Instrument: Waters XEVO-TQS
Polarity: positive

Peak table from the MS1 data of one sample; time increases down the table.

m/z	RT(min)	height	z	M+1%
820.445	8.55	3.9e7	-	-
672.621	8.55	3.8e7	-	-
820.317	8.55	3.7e7	-	-
801.943	8.55	3.4e7	-	-
601.044	8.58	5.2e7	-	-
801.623	8.58	5.1e7	-	-
801.559	8.58	5.0e7	-	-
603.477	8.58	4.9e7	-	-
801.431	8.58	4.7e7	-	-
672.429	8.58	4.7e7	-	-
813.018	8.58	4.6e7	-	-
801.367	8.58	4.5e7	-	-
603.669	8.58	4.4e7	-	-
801.687	8.58	4.4e7	-	-
603.541	8.58	4.3e7	-	-
820.573	8.58	4.2e7	-	-
801.815	8.58	4.1e7	-	-
820.509	8.58	4.0e7	-	-
602.965	8.58	3.8e7	-	-
815.003	8.62	8.2e7	-	-
603.413	8.62	5.1e7	-	-
672.173	8.62	5.0e7	-	-
816.860	8.62	4.9e7	-	-
846.117	8.62	4.6e7	-	-
600.980	8.62	4.3e7	-	-
672.045	8.62	4.2e7	-	-
801.303	8.62	4.2e7	-	-
672.685	8.62	3.7e7	-	-
632.095	8.62	3.6e7	-	-
632.159	8.65	4.8e7	-	-
576.203	8.68	6.6e7	-	-
576.267	8.68	5.9e7	-	-
814.939	8.72	6.8e7	-	-
610.327	8.85	9.2e7	-	-
814.811	8.85	8.8e7	-	-
601.684	8.85	8.6e7	-	-
601.748	8.85	8.4e7	-	-
632.159	8.85	7.8e7	-	-
814.875	8.85	7.2e7	-	-
632.991	8.85	7.1e7	-	-
633.119	8.85	6.5e7	-	-
603.221	8.85	6.3e7	-	-
847.461	8.89	9.4e7	-	-
632.287	8.89	9.3e7	-	-
632.351	8.89	9.2e7	-	-
609.815	8.89	9.1e7	-	-
551.874	8.89	9.1e7	-	-
814.747	8.89	8.9e7	-	-
847.141	8.89	8.8e7	-	-
601.172	8.89	8.4e7	-	-
632.799	8.89	8.4e7	-	-
632.223	8.89	8.2e7	-	-
847.973	8.89	7.6e7	-	-
632.863	8.89	7.1e7	-	-
603.477	8.89	6.8e7	-	-
846.117	8.89	6.1e7	-	-
633.247	8.89	6.0e7	-	-
633.439	8.89	5.6e7	-	-
846.181	8.92	8.0e7	-	-
632.927	8.92	7.5e7	-	-
633.055	8.92	6.6e7	-	-
601.940	8.92	6.5e7	-	-
603.605	8.92	6.5e7	-	-
603.669	8.92	5.8e7	-	-
850.086	8.96	9.4e7	-	-
601.620	8.96	9.4e7	-	-
611.992	8.96	9.3e7	-	-
847.653	8.96	9.3e7	-	-
847.589	8.96	9.2e7	-	-
847.205	8.96	9.2e7	-	-
847.013	8.96	9.1e7	-	-
611.864	8.96	9.0e7	-	-
577.868	8.96	9.0e7	-	-
611.736	8.96	8.9e7	-	-
847.909	8.96	7.9e7	-	-
655.015	8.96	7.4e7	-	-
600.980	8.96	7.0e7	-	-
655.207	8.96	7.0e7	-	-
654.823	8.96	6.9e7	-	-
603.349	8.96	6.8e7	-	-
603.413	8.96	6.5e7	-	-
657.192	8.96	6.5e7	-	-
654.695	8.96	6.4e7	-	-
603.285	8.96	6.4e7	-	-
603.157	8.96	6.4e7	-	-
603.093	8.96	6.3e7	-	-
654.631	8.96	6.2e7	-	-
603.541	8.96	6.2e7	-	-
603.029	8.96	6.1e7	-	-
654.567	8.96	6.0e7	-	-
578.444	8.96	6.0e7	-	-
578.508	8.96	5.6e7	-	-
656.423	8.96	5.6e7	-	-
654.503	8.96	5.3e7	-	-
850.022	8.99	9.3e7	-	-
848.037	8.99	8.9e7	-	-
847.717	8.99	8.1e7	-	-
847.781	8.99	7.9e7	-	-
847.845	8.99	7.6e7	-	-
576.907	8.99	7.6e7	-	-
655.271	8.99	6.2e7	-	-
576.843	8.99	6.2e7	-	-
655.335	8.99	5.5e7	-	-
655.399	8.99	5.2e7	-	-
655.527	8.99	4.9e7	-	-
599.123	8.99	4.8e7	-	-
655.463	8.99	4.8e7	-	-
599.187	8.99	4.6e7	-	-
599.251	8.99	4.4e7	-	-
576.267	9.02	9.1e7	-	-
847.077	9.02	8.8e7	-	-
576.331	9.02	8.3e7	-	-
145.533	9.02	5.9e7	-	-
576.779	9.02	5.4e7	-	-
599.315	9.02	4.5e7	-	-
655.655	9.02	4.5e7	-	-
144.381	9.06	8.4e7	-	-
602.004	9.06	7.5e7	-	-
602.068	9.06	6.8e7	-	-
602.132	9.06	6.7e7	-	-
602.196	9.06	6.4e7	-	-
602.324	9.06	5.4e7	-	-
368.310	9.06	5.1e7	-	-
551.298	9.06	4.1e7	-	-
601.108	9.09	8.4e7	-	-
601.044	9.09	8.3e7	-	-
578.188	9.09	7.9e7	-	-
578.252	9.09	7.8e7	-	-
578.316	9.09	7.2e7	-	-
578.380	9.09	6.0e7	-	-
578.636	9.09	5.3e7	-	-
657.512	9.09	5.0e7	-	-
358.193	9.09	4.5e7	-	-
599.571	9.09	4.4e7	-	-
656.231	9.09	4.2e7	-	-
600.084	9.09	3.9e7	-	-
146.430	9.13	9.1e7	-	-
363.444	9.13	8.3e7	-	-
147.454	9.13	7.7e7	-	-
363.508	9.13	7.0e7	-	-
358.257	9.13	6.2e7	-	-
368.182	9.13	5.4e7	-	-
603.989	9.13	5.0e7	-	-
657.576	9.13	4.7e7	-	-
574.923	9.16	8.1e7	-	-
576.395	9.16	7.0e7	-	-
604.181	9.16	5.2e7	-	-
604.117	9.16	5.1e7	-	-
604.053	9.16	5.0e7	-	-
604.309	9.16	4.9e7	-	-
604.245	9.16	4.8e7	-	-
604.373	9.16	4.7e7	-	-
573.514	9.16	4.6e7	-	-
804.184	9.16	3.8e7	-	-
601.812	9.19	8.0e7	-	-
612.376	9.19	7.0e7	-	-
611.864	9.19	6.9e7	-	-
601.876	9.19	6.4e7	-	-
612.504	9.19	6.3e7	-	-
604.437	9.19	4.3e7	-	-
604.565	9.19	4.2e7	-	-
604.629	9.19	4.1e7	-	-
604.693	9.19	4.0e7	-	-
612.120	9.23	8.3e7	-	-
612.248	9.23	7.8e7	-	-
612.184	9.23	7.6e7	-	-
611.928	9.23	7.2e7	-	-
655.143	9.23	6.7e7	-	-
612.440	9.23	6.2e7	-	-
656.103	9.23	4.3e7	-	-
604.501	9.23	4.2e7	-	-
656.167	9.23	4.1e7	-	-
804.440	9.23	3.9e7	-	-
804.248	9.23	3.9e7	-	-
655.783	9.23	3.9e7	-	-
804.504	9.23	3.9e7	-	-
760.394	9.23	3.9e7	-	-
760.458	9.23	3.8e7	-	-
789.715	9.26	6.5e7	-	-
789.779	9.26	6.0e7	-	-
817.180	9.26	5.0e7	-	-
817.372	9.26	4.8e7	-	-
817.308	9.26	4.1e7	-	-
789.587	9.30	9.1e7	-	-
786.962	9.30	6.8e7	-	-
801.559	9.30	6.7e7	-	-
146.366	9.36	2.7e7	-	-
146.174	9.36	1.8e7	-	-
146.238	9.36	1.7e7	-	-
146.110	9.36	1.7e7	-	-
146.046	9.36	1.6e7	-	-
234.098	9.36	1.5e7	-	-
145.982	9.36	1.4e7	-	-
145.789	9.36	1.4e7	-	-
145.661	9.36	1.4e7	-	-
145.725	9.36	1.3e7	-	-
234.290	9.36	1.1e7	-	-
59.075	9.40	5.6e7	-	-
59.011	9.40	5.4e7	-	-
58.947	9.40	5.3e7	-	-
59.139	9.40	5.1e7	-	-
59.267	9.40	4.4e7	-	-
58.627	9.40	4.3e7	-	-
59.331	9.40	4.2e7	-	-
145.533	9.40	3.7e7	-	-
59.395	9.40	3.1e7	-	-
144.316	9.40	2.6e7	-	-
147.519	9.40	1.9e7	-	-
146.302	9.40	1.7e7	-	-
56.065	9.40	1.7e7	-	-
56.001	9.40	1.7e7	-	-
56.321	9.40	1.6e7	-	-
56.257	9.40	1.6e7	-	-
55.681	9.40	1.5e7	-	-
55.745	9.40	1.4e7	-	-
55.616	9.40	1.4e7	-	-
145.597	9.40	1.3e7	-	-
56.385	9.40	1.1e7	-	-
55.552	9.40	1.0e7	-	-
173.070	9.40	7.0e6	-	-
162.184	9.40	6.9e6	-	-
55.488	9.40	6.8e6	-	-
227.182	9.40	6.5e6	-	-
173.583	9.40	6.4e6	-	-
172.942	9.40	6.1e6	-	-
172.878	9.40	6.0e6	-	-
173.198	9.40	5.9e6	-	-
147.647	9.40	5.6e6	-	-
268.292	9.40	5.1e6	-	-
150.208	9.40	4.9e6	-	-
149.952	9.40	4.7e6	-	-
59.203	9.43	4.9e7	-	-
58.883	9.43	4.8e7	-	-
58.755	9.43	4.6e7	-	-
58.819	9.43	4.5e7	-	-
58.691	9.43	4.1e7	-	-
161.992	9.43	9.6e6	-	-
162.056	9.43	8.5e6	-	-
161.863	9.43	8.5e6	-	-
161.799	9.43	8.3e6	-	-
279.498	9.43	8.1e6	-	-
162.248	9.43	7.5e6	-	-
279.626	9.43	7.4e6	-	-
161.671	9.43	7.4e6	-	-
161.607	9.43	7.0e6	-	-
161.543	9.43	6.5e6	-	-
164.297	9.43	5.9e6	-	-
238.196	9.43	5.1e6	-	-
164.041	9.43	4.9e6	-	-
163.593	9.43	4.2e6	-	-
163.913	9.43	4.1e6	-	-
163.721	9.43	4.1e6	-	-
164.105	9.43	4.1e6	-	-
55.424	9.43	3.8e6	-	-
58.563	9.47	3.2e7	-	-
197.277	9.47	1.7e7	-	-
196.764	9.47	1.5e7	-	-
179.602	9.47	9.0e6	-	-
173.262	9.47	6.2e6	-	-
163.849	9.47	6.1e6	-	-
179.986	9.47	5.8e6	-	-
179.794	9.47	5.5e6	-	-
179.922	9.47	5.3e6	-	-
149.632	9.47	5.3e6	-	-
150.080	9.47	5.2e6	-	-
163.977	9.47	4.8e6	-	-
184.149	9.47	4.6e6	-	-
163.785	9.47	4.4e6	-	-
270.149	9.47	4.3e6	-	-
173.647	9.47	4.3e6	-	-
142.908	9.47	4.1e6	-	-
164.361	9.47	4.0e6	-	-
162.440	9.47	4.0e6	-	-
194.843	9.47	3.5e6	-	-
164.937	9.47	3.1e6	-	-
183.701	9.47	3.0e6	-	-
197.149	9.50	2.0e7	-	-
59.844	9.50	2.0e7	-	-
221.867	9.50	1.9e7	-	-
222.123	9.50	1.8e7	-	-
221.995	9.50	1.8e7	-	-
197.213	9.50	1.7e7	-	-
222.187	9.50	1.7e7	-	-
196.828	9.50	1.7e7	-	-
196.893	9.50	1.7e7	-	-
197.085	9.50	1.7e7	-	-
221.931	9.50	1.6e7	-	-
59.715	9.50	1.6e7	-	-
197.341	9.50	1.6e7	-	-
181.587	9.50	1.5e7	-	-
196.700	9.50	1.5e7	-	-
221.803	9.50	1.5e7	-	-
58.499	9.50	1.5e7	-	-
196.572	9.50	1.5e7	-	-
222.315	9.50	1.4e7	-	-
196.636	9.50	1.4e7	-	-
222.379	9.50	1.4e7	-	-
197.405	9.50	1.3e7	-	-
60.356	9.50	1.3e7	-	-
59.587	9.50	1.2e7	-	-
58.434	9.50	1.0e7	-	-
196.508	9.50	9.6e6	-	-
138.937	9.50	9.0e6	-	-
139.321	9.50	8.9e6	-	-
180.371	9.50	8.8e6	-	-
179.538	9.50	8.4e6	-	-
197.469	9.50	8.0e6	-	-
138.809	9.50	7.8e6	-	-
180.307	9.50	7.7e6	-	-
138.617	9.50	7.4e6	-	-
181.651	9.50	7.4e6	-	-
180.243	9.50	7.0e6	-	-
139.385	9.50	6.8e6	-	-
60.420	9.50	6.1e6	-	-
180.115	9.50	5.6e6	-	-
180.051	9.50	5.5e6	-	-
179.730	9.50	5.3e6	-	-
182.164	9.50	5.0e6	-	-
182.100	9.50	4.9e6	-	-
143.292	9.50	4.6e6	-	-
143.164	9.50	4.4e6	-	-
179.666	9.50	4.4e6	-	-
184.469	9.50	4.0e6	-	-
182.420	9.50	3.8e6	-	-
110.887	9.50	3.6e6	-	-
178.386	9.50	3.5e6	-	-
154.755	9.50	3.5e6	-	-
163.657	9.50	2.6e6	-	-
181.139	9.53	5.5e7	-	-
181.011	9.53	5.5e7	-	-
180.883	9.53	5.2e7	-	-
181.075	9.53	5.2e7	-	-
181.203	9.53	5.0e7	-	-
180.819	9.53	4.9e7	-	-
181.267	9.53	4.8e7	-	-
180.947	9.53	4.7e7	-	-
180.755	9.53	4.7e7	-	-
181.395	9.53	4.7e7	-	-
180.691	9.53	4.3e7	-	-
181.331	9.53	4.0e7	-	-
180.627	9.53	3.8e7	-	-
181.459	9.53	3.1e7	-	-
180.563	9.53	3.0e7	-	-
181.523	9.53	2.4e7	-	-
180.499	9.53	2.2e7	-	-
197.021	9.53	1.9e7	-	-
196.957	9.53	1.8e7	-	-
180.435	9.53	1.3e7	-	-
139.065	9.53	1.0e7	-	-
139.129	9.53	9.4e6	-	-
138.745	9.53	8.8e6	-	-
138.873	9.53	8.4e6	-	-
139.193	9.53	8.1e6	-	-
139.001	9.53	8.0e6	-	-
182.356	9.53	7.4e6	-	-
138.681	9.53	7.3e6	-	-
196.444	9.53	7.1e6	-	-
139.257	9.53	7.0e6	-	-
143.100	9.53	6.8e6	-	-
179.858	9.53	6.8e6	-	-
180.179	9.53	6.7e6	-	-
178.450	9.53	6.6e6	-	-
138.553	9.53	6.4e6	-	-
182.036	9.53	5.9e6	-	-
181.972	9.53	5.1e6	-	-
181.716	9.53	5.1e6	-	-
181.908	9.53	4.7e6	-	-
182.292	9.53	4.5e6	-	-
184.405	9.53	4.5e6	-	-
182.228	9.53	4.4e6	-	-
98.206	9.57	4.3e6	-	-
140.026	9.60	2.7e7	-	-
140.154	9.60	2.6e7	-	-
139.834	9.60	2.6e7	-	-
139.962	9.60	2.4e7	-	-
139.898	9.60	2.4e7	-	-
139.770	9.60	2.4e7	-	-
140.090	9.60	2.4e7	-	-
140.218	9.60	2.1e7	-	-
139.706	9.60	2.1e7	-	-
139.642	9.60	1.9e7	-	-
140.282	9.60	1.9e7	-	-
139.577	9.60	1.9e7	-	-
139.513	9.60	1.8e7	-	-
140.346	9.60	1.2e7	-	-
139.449	9.60	1.2e7	-	-
155.908	9.60	8.7e6	-	-
156.100	9.60	8.0e6	-	-
156.036	9.60	7.0e6	-	-
156.164	9.60	6.5e6	-	-
155.972	9.60	5.9e6	-	-
155.459	9.60	4.3e6	-	-
278.538	9.60	3.7e6	-	-
140.922	9.60	1.9e6	-	-
97.822	9.64	3.6e6	-	-
156.356	9.64	2.8e6	-	-
200.799	9.64	2.0e6	-	-
194.779	9.64	1.9e6	-	-
200.222	9.67	5.3e6	-	-
199.390	9.74	8.0e6	-	-
